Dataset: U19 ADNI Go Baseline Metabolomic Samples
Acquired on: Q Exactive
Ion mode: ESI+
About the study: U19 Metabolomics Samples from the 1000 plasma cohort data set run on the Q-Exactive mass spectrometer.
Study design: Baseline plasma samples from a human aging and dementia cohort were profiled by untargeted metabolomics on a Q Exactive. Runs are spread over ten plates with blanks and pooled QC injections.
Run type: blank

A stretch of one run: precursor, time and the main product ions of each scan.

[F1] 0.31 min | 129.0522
Peak m/z	relative abundance
84.0448	100
97.0079	17
78.9975	6
107.9505	5
120.0237	4
129.0520	4
87.0045	3
113.9638	3
100.0246	3
84.0812	3
125.9608	3

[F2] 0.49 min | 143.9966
Peak m/z	relative abundance
84.9601	100
100.1123	40
102.9705	20
120.0236	18
122.0192	15
114.1152	10
120.9809	8
97.0079	6
121.9661	6
116.9721	5
72.0813	4
56.9655	3

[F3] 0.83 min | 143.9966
Peak m/z	relative abundance
84.9601	100
100.1123	35
120.0236	19
102.9705	17
122.0192	17
114.1152	12
120.9808	8
97.0079	6
121.9662	5
102.0132	4
72.0813	3

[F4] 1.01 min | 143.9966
Peak m/z	relative abundance
84.9601	100
100.1123	37
122.0192	23
120.0236	20
102.9705	20
114.1152	11
120.9808	7
97.0079	6
121.9659	5
72.0813	5
56.9655	5
79.0184	4
102.0132	4

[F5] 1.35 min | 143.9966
Peak m/z	relative abundance
84.9601	100
100.1124	38
120.0236	23
102.9705	20
122.0193	17
114.1152	12
121.9662	7
120.9810	7
97.0079	6
72.0813	4

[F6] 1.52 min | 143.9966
Peak m/z	relative abundance
84.9601	100
100.1124	37
102.9705	21
122.0192	19
120.0236	18
114.1153	10
120.9809	8
97.0079	6
102.0133	5
72.0813	5
121.9662	3

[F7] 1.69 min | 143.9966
Peak m/z	relative abundance
84.9601	100
100.1123	39
120.0235	21
102.9705	19
122.0192	19
114.1152	11
120.9809	8
121.9659	5
97.0078	5
72.0812	4
102.0132	3

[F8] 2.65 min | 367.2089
Peak m/z	relative abundance
367.2082	100
254.1047	22
59.0498	15
101.0598	13
90.9767	12
349.1979	10
344.8710	9
356.1592	9
123.0805	8
96.9220	8
89.0602	7
244.0283	7
112.9890	7
86.0125	7
291.1965	7
57.9867	6
54.9507	6

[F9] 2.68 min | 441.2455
Peak m/z	relative abundance
441.2450	100
90.9770	14
133.0859	8
99.0807	7
89.0600	6
390.4276	6
86.0969	6
209.0801	6
411.9279	5
431.2274	5
157.2053	5
318.3540	5
163.9011	5
93.0707	5
84.0810	4
86.0597	4
75.0935	4
